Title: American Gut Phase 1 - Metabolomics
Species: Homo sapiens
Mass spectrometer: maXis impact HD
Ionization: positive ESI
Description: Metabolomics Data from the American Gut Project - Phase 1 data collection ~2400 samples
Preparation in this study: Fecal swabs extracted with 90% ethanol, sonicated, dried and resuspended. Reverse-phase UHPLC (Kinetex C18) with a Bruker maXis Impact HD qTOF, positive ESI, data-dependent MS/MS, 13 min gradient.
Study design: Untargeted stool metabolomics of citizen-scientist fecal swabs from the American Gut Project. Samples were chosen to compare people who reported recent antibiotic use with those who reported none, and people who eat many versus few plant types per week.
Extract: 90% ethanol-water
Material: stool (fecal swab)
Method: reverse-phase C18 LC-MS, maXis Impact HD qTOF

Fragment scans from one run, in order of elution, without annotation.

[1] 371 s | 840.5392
133.0849  20; 177.1130  13; 227.2007  25; 228.2029  27; 639.3627  29; 836.5829  29; 837.5066  53; 837.5931  18; 838.0048  39; 838.5165  17; 840.5385  999

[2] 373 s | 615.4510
89.0592  43; 133.0847  52; 227.1999  999; 228.2028  139; 597.4214  189; 598.4232  59; 615.4504  192

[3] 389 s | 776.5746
89.0591  215; 90.0609  134; 133.0872  267; 190.1208  134; 192.1125  207; 242.2903  185; 247.2055  142; 315.2934  142; 327.2351  168; 392.2570  138; 475.2882  185; 588.2977  138; 659.4631  138; 668.7195  138; 677.4856  474; 677.5329  224; 678.4622  177; 678.5040  181; 699.5345  138; 773.4316  164; 773.4921  271; 776.5791  999

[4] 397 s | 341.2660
83.0867  39; 86.0586  32; 97.1014  33; 107.0652  25; 128.9719  16; 153.1609  16; 219.2162  33; 274.1469  33; 305.2815  19; 341.2649  999

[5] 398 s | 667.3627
121.0991  120; 137.0383  55; 205.1077  83; 227.1992  837; 255.2301  83; 294.1777  64; 307.2608  74; 325.2757  290; 369.1290  70; 426.2658  72; 427.2785  109; 487.2961  80; 488.3089  116; 511.3524  58; 547.3195  236; 605.3293  78; 607.3475  129; 608.3500  149; 664.3672  60; 664.4539  121; 665.3855  337; 667.3632  999

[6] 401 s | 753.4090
133.0990  120; 325.2791  129; 353.1996  92; 358.1879  89; 453.2957  123; 513.3219  145; 514.3261  91; 573.3467  98; 574.3453  89; 633.3707  190; 634.3630  141; 691.4111  91; 693.3815  219; 694.3872  227; 749.4603  319; 750.4676  368; 750.7886  85; 751.1395  83; 751.3718  92; 751.4272  334; 751.5134  294; 753.4036  999

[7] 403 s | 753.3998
90.0610  75; 119.0839  86; 157.1188  89; 453.2943  54; 454.3073  74; 513.3187  64; 571.3708  79; 573.3415  116; 633.3669  141; 689.3756  59; 691.3996  78; 691.9005  64; 693.3202  65; 693.3845  270; 694.3795  99; 734.4784  62; 739.5651  64; 750.4003  61; 750.5062  184; 751.4229  328; 751.5063  318; 753.4019  999

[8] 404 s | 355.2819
75.0278  56; 117.0737  41; 131.0926  78; 133.0706  49; 140.0760  32; 140.9711  41; 147.0803  32; 168.0539  46; 175.0541  83; 203.1033  29; 209.1918  66; 217.0092  46; 231.2149  61; 246.2205  41; 294.2027  68; 314.2915  27; 314.8661  32; 325.8374  64; 331.3030  115; 339.3519  42; 353.2234  34; 355.2812  999

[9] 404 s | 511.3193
133.0857  133; 227.1989  999; 228.2027  244; 255.2308  690; 256.2329  122; 377.2080  44; 389.2617  41; 508.8459  41; 511.3175  746

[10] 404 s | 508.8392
89.0597  63; 212.2125  44; 221.1400  47; 227.2004  999; 255.2307  660; 256.2403  77; 395.2216  67; 506.3087  41; 506.7986  44; 507.2907  72

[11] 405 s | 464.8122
81.0680  46; 87.0433  58; 89.0575  103; 102.0682  43; 133.0839  80; 135.0984  45; 175.0938  48; 177.1153  74; 183.1731  43; 205.1827  43; 211.2019  82; 227.1693  67; 227.2012  476; 228.2090  54; 230.2245  46; 255.1806  71; 255.2308  999; 256.2369  132; 405.2557  84; 421.3045  67; 429.4911  111; 463.2991  59

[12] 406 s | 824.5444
255.2315  41; 256.2338  26; 595.3239  18; 820.5811  27; 821.5739  16; 824.5432  999

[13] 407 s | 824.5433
89.0587  17; 255.2331  31; 256.2356  40; 257.2383  17; 595.3246  16; 820.5927  22; 824.5443  999

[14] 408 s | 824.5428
255.2305  31; 256.2339  21; 595.3301  25; 596.3345  13; 820.5880  28; 824.5441  999

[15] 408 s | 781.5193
779.5131  999; 781.5205  111

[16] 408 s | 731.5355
89.0581  60; 133.0841  48; 255.2311  999; 256.2343  172; 713.5040  79; 731.5369  198

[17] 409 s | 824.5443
255.2310  19; 256.2298  17; 820.5923  30; 821.6102  16; 824.5423  999

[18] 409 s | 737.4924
735.4875  999; 737.4939  102

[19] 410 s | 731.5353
89.0587  44; 133.0855  60; 255.2312  999; 256.2339  160; 713.5065  102; 714.5067  40; 731.5353  326

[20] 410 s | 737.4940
735.4869  999; 737.4932  108

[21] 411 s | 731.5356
89.0598  49; 133.0848  55; 177.1124  41; 255.2318  999; 256.2347  156; 713.5031  51; 731.5330  146

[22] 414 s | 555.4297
255.2312  999; 256.2351  171; 537.3992  143; 538.4051  58; 555.4312  74

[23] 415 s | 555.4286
255.2312  999; 256.2350  175; 537.3994  164; 538.4040  44; 555.4272  75

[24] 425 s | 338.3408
85.1004  62; 95.0896  87; 99.0834  99; 100.0783  73; 109.0244  68; 135.1141  119; 153.1538  73; 165.1549  59; 184.1634  82; 184.2153  68; 198.1804  59; 230.8583  62; 247.2386  62; 281.1264  54; 291.2660  113; 298.3147  76; 303.3001  59; 312.8917  65; 321.3121  161; 322.3331  107; 338.3439  999

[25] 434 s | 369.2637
129.0494  54; 233.0298  102; 233.2258  51; 262.2599  96; 297.1756  99; 367.1055  67; 367.1655  70; 369.2601  999

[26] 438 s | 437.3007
89.0626  305; 97.1015  259; 98.9847  465; 135.0878  198; 137.1281  229; 195.1633  221; 242.2837  191; 317.2506  275; 318.2570  221; 375.2909  137; 376.2860  259; 377.2299  183; 377.2622  999; 378.2699  198; 432.0302  122; 435.1602  153; 435.3082  877; 435.3690  122; 435.4055  206

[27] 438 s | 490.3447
89.0569  85; 99.0791  85; 102.0668  97; 133.0846  329; 145.0891  109; 147.0666  73; 151.1352  82; 166.0892  191; 188.0985  91; 207.0435  79; 210.1140  100; 222.1379  88; 223.0544  88; 237.1522  97; 255.2315  153; 283.2292  88; 283.2617  999; 284.2724  356; 326.2709  76; 446.6530  85; 488.3050  94; 488.7978  138

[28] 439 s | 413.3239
107.0859  72; 109.1027  70; 111.1208  81; 119.0874  45; 125.0575  66; 126.0915  51; 131.0858  55; 133.1063  81; 147.0658  57; 163.1527  98; 177.1564  81; 202.1658  64; 300.2659  53; 301.0329  79; 307.1764  47; 308.2719  70; 309.1960  87; 315.2690  51; 325.7901  49; 355.2881  49; 408.4173  49; 413.3199  999

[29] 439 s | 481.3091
89.0583  152; 131.0693  51; 133.0850  168; 168.1053  38; 177.1153  63; 198.8176  40; 199.1211  40; 239.2332  69; 283.2629  861; 284.2650  92; 470.3212  51; 479.3239  57; 481.3069  999

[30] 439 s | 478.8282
83.0850  50; 89.0610  203; 104.0755  49; 124.0778  79; 133.0852  252; 134.0938  50; 144.0777  61; 158.0720  58; 177.1100  61; 179.1343  50; 188.1028  66; 199.1226  57; 223.0599  47; 242.1946  49; 283.2629  999; 313.1551  47; 351.1867  46; 356.7116  60; 376.9849  46; 459.3537  44; 477.3085  85

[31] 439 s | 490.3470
79.9573  51; 87.0438  50; 111.0710  50; 133.0778  53; 161.0454  83; 171.1400  133; 177.1085  88; 210.1148  67; 211.2114  57; 220.1265  55; 221.1331  65; 237.1770  67; 239.2357  138; 240.2455  55; 240.9680  58; 255.2335  62; 283.2616  999; 284.2644  338; 285.2690  76; 297.2382  55; 488.2949  171; 488.8079  161

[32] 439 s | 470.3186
79.0555  171; 87.0470  143; 117.0944  120; 127.1465  166; 134.0887  153; 147.0554  148; 166.0906  139; 175.0797  111; 177.1157  134; 188.1017  148; 189.1094  125; 190.1673  171; 197.1555  130; 267.1485  143; 283.2623  999; 286.1270  130; 307.2156  116; 327.2725  102; 351.2048  185; 407.2741  97; 416.3479  106; 467.2792  143

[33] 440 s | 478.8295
80.0554  54; 89.0596  181; 124.0814  44; 166.0901  47; 168.0627  41; 177.1069  69; 199.1236  55; 215.1461  41; 223.1590  52; 239.1864  41; 281.2412  54; 283.2619  999; 284.2643  145; 314.7123  47; 327.2894  64; 397.8328  47; 466.8058  42; 467.8445  52; 470.8129  71; 477.3206  54

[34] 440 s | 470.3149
83.0805  89; 89.0595  92; 133.0839  67; 139.0435  89; 149.1294  86; 166.0855  86; 197.1641  89; 230.9622  76; 239.2416  73; 265.1117  73; 283.2642  999; 284.2678  208; 285.2705  143; 285.8169  95; 293.1242  78; 306.1428  67; 307.2188  97; 325.2061  76; 335.2883  76; 397.2527  157; 416.3601  78; 468.3740  97

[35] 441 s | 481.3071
85.1000  27; 89.0574  34; 109.0995  22; 133.0849  38; 177.1098  39; 243.1592  13; 283.2288  19; 283.2633  282; 284.2658  54; 478.8322  14; 479.3292  18; 481.3069  999

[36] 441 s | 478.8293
98.9836  53; 100.1174  50; 133.0855  73; 135.1145  44; 137.0598  50; 154.1222  59; 165.0921  66; 177.1157  68; 207.1254  50; 210.1198  48; 235.1616  68; 239.2355  59; 255.2323  172; 283.2191  75; 283.2608  999; 283.3122  50; 284.2593  247; 372.3627  44; 436.3596  46; 461.4137  62; 470.3149  126; 471.3090  59

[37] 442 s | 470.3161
98.9820  115; 109.1043  173; 133.0879  192; 136.0062  120; 144.9188  101; 166.0874  197; 183.1257  135; 210.1156  264; 219.2117  110; 221.1327  130; 252.1184  144; 279.2117  120; 283.2616  999; 284.2657  485; 291.2696  163; 298.2614  106; 322.3088  135; 354.2415  135; 399.7927  125; 421.2441  264; 446.2539  163; 468.8156  125

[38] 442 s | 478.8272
89.0570  91; 133.0837  85; 137.1281  71; 155.0988  80; 160.0876  83; 177.1133  57; 188.1044  60; 205.1970  85; 239.2370  80; 255.2317  228; 256.2330  60; 282.8102  77; 283.2629  999; 284.2039  74; 284.2663  361; 300.7997  65; 302.8038  74; 336.2258  83; 351.2025  117; 420.2472  60; 431.7234  80; 443.4195  65

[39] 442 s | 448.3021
83.0847  117; 89.0538  59; 98.9796  85; 103.0368  67; 123.1143  139; 133.0658  93; 140.0679  75; 147.1111  56; 153.0965  88; 166.0896  69; 177.1091  56; 183.1817  69; 232.1309  61; 239.2404  107; 283.2601  999; 284.0116  67; 284.2722  165; 414.2410  59; 418.2537  96; 431.2453  64; 441.2987  69; 446.3245  91

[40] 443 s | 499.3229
82.0710  17; 89.0564  15; 109.0996  43; 124.0750  22; 137.1312  21; 146.0958  22; 210.1147  25; 257.2391  15; 260.2427  14; 283.2613  157; 321.2798  25; 324.2195  16; 336.1757  17; 381.2984  14; 437.2289  14; 441.3405  16; 492.3403  30; 496.8201  28; 497.2747  16; 497.3187  23; 497.3435  34; 499.3218  999

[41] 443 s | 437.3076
89.0585  481; 95.0853  135; 98.9829  967; 117.0675  157; 133.0849  497; 135.0977  178; 151.1468  130; 167.1767  135; 177.1096  351; 177.1615  135; 226.1779  216; 236.2459  194; 239.1634  140; 239.2426  270; 249.1084  130; 256.0445  124; 283.2632  999; 284.2681  432; 317.2308  108; 339.0555  130; 377.2753  103; 397.2474  108

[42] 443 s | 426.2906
175.8524  182; 240.2650  263; 283.2681  999; 307.1707  336; 307.8601  200; 324.9041  164; 353.2262  191; 386.3082  209; 424.3148  263; 424.7662  245

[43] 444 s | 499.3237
133.0880  21; 134.9662  34; 165.1239  18; 171.1429  26; 204.1251  23; 221.1386  27; 256.2451  30; 258.1538  25; 261.2579  51; 265.2511  21; 305.2858  23; 342.7565  30; 355.2435  22; 377.2628  20; 379.1933  23; 386.2119  28; 439.3308  28; 478.9752  23; 496.3050  25; 496.8417  38; 497.2644  33; 499.3231  999

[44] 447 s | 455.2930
144.9361  35; 151.1480  40; 152.0237  30; 155.1314  58; 163.1474  42; 165.1306  35; 167.0109  38; 171.1319  45; 212.2289  37; 320.8403  43; 337.1425  32; 393.3083  38; 409.2892  45; 425.1367  27; 435.3108  43; 453.3025  80; 455.2963  999

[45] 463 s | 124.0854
83.0594  51; 124.0849  999

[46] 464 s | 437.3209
74.9002  31; 85.1034  35; 98.9827  260; 123.1138  33; 147.0607  22; 212.9872  24; 251.9923  67; 281.0371  27; 394.4394  26; 434.3230  28; 435.3032  39; 437.3241  999

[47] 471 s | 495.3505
89.0579  203; 90.0613  73; 133.0844  389; 171.1374  102; 177.1131  122; 178.1195  130; 221.1387  95; 227.1955  197; 277.1783  71; 279.1978  110; 283.2612  146; 311.2929  999; 312.2989  502; 313.2816  104; 317.3168  75; 367.1700  73; 371.2291  137; 435.3625  84; 475.4167  137; 493.2093  91; 493.3458  77; 493.5589  128

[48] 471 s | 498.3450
87.0444  235; 89.0582  310; 98.9846  112; 124.0790  80; 133.0852  301; 135.0965  86; 145.0999  72; 177.1107  80; 177.1581  66; 197.0775  75; 199.1265  72; 265.2411  77; 311.2321  89; 311.2934  999; 312.3007  184; 425.2852  146; 437.3546  75; 475.4083  69; 495.2959  123; 495.3333  158; 495.8166  86; 496.2808  149

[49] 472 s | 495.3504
81.0727  45; 87.0469  63; 89.0593  178; 97.1023  77; 124.0833  42; 133.0848  351; 135.1036  40; 142.0909  42; 155.0975  71; 171.1338  67; 175.0920  82; 177.1131  151; 177.1588  72; 221.1395  49; 311.2955  999; 312.2940  367; 371.2301  44; 440.2156  47; 464.9826  49; 493.3529  92

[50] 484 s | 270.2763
83.0844  66; 85.0980  86; 184.1651  83; 195.0963  116; 233.2265  76; 247.8345  83; 251.0982  63; 270.2781  999

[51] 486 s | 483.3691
75.0427  17; 176.0912  17; 309.0639  29; 328.1458  24; 425.2283  22; 441.3835  15; 463.2250  34; 467.3876  19; 483.3667  999

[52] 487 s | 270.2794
85.1023  107; 105.0318  35; 111.0978  47; 137.9626  33; 139.0768  45; 187.9995  39; 252.2701  62; 270.2760  999

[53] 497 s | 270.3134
113.1000  91; 225.2191  53; 270.3120  999

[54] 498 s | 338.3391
83.0826  74; 109.0999  86; 112.1191  82; 125.1016  63; 125.1288  49; 134.0959  43; 135.1149  65; 137.1297  53; 142.1164  55; 184.1646  90; 200.8500  53; 204.8912  41; 205.1735  49; 212.2451  65; 219.2090  51; 255.2479  41; 303.3037  68; 320.2717  74; 320.3058  41; 321.3151  133; 322.3148  119; 338.3363  999

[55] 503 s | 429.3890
99.1167  88; 109.0996  999; 110.1036  90; 127.1112  283; 144.0915  47; 267.2636  73; 311.2891  45; 321.8239  54; 368.3599  51; 393.3704  137; 426.4747  60; 427.3063  238

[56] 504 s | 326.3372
95.0893  36; 98.9829  59; 125.0947  30; 155.0685  43; 165.0893  33; 173.1437  36; 244.1317  30; 266.2401  57; 267.1377  54; 281.1528  26; 283.1983  34; 284.2940  162; 285.2949  51; 286.2794  59; 310.2950  26; 323.1424  44; 326.3405  999

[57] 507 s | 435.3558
85.1037  68; 98.9833  999; 117.0938  45; 150.1368  41; 178.9971  62; 190.1321  51; 194.9966  46; 213.0084  55; 228.9993  78; 247.7361  50; 281.1036  41; 433.3032  231

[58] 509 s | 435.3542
98.9832  999; 116.9914  144; 180.9773  48; 210.9941  45; 267.1765  41; 346.2645  42; 433.2984  132

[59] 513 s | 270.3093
148.0850  935; 154.1693  999; 164.1131  967

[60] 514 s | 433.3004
80.9744  65; 98.9830  999; 109.0983  62; 116.9916  187; 143.1124  109; 164.9848  65; 167.0685  60; 179.0037  68; 194.9923  151; 195.0211  75; 195.9920  57; 197.0148  62; 200.0090  62; 211.1516  70; 220.0243  62; 267.0888  133; 267.1700  55; 268.0938  88; 282.2973  86; 309.2856  70; 431.3237  83; 433.2972  382

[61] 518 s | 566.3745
83.0836  172; 87.0408  135; 89.0623  123; 115.0652  135; 115.1098  135; 117.0929  164; 123.1229  160; 146.0908  139; 227.2014  999; 281.2904  147; 282.2738  446; 283.2818  135; 299.2684  135; 299.3079  164; 310.3131  401; 311.3126  205; 371.2347  176; 407.2909  168; 458.0131  147; 507.3344  143; 564.3677  164; 566.3709  897

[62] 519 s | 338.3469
84.0860  460; 85.1001  560; 88.0747  560; 97.0648  560; 97.1004  999; 109.0961  420; 112.0875  420; 121.1003  619; 123.1144  639; 125.1289  420; 128.1005  859; 137.0574  679; 142.1083  480; 164.1525  540; 213.0919  639; 226.2120  500; 233.1889  460; 254.2484  380; 297.2948  540; 303.3076  519; 311.2716  619; 321.3142  679

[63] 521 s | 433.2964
95.0859  43; 98.9832  999; 116.9949  72; 158.0784  49; 180.0023  67; 180.9804  89; 194.9969  67; 196.9706  50; 197.0122  133; 213.0044  116; 247.0084  60; 267.0932  43; 281.0801  44; 431.3471  50; 433.2947  170
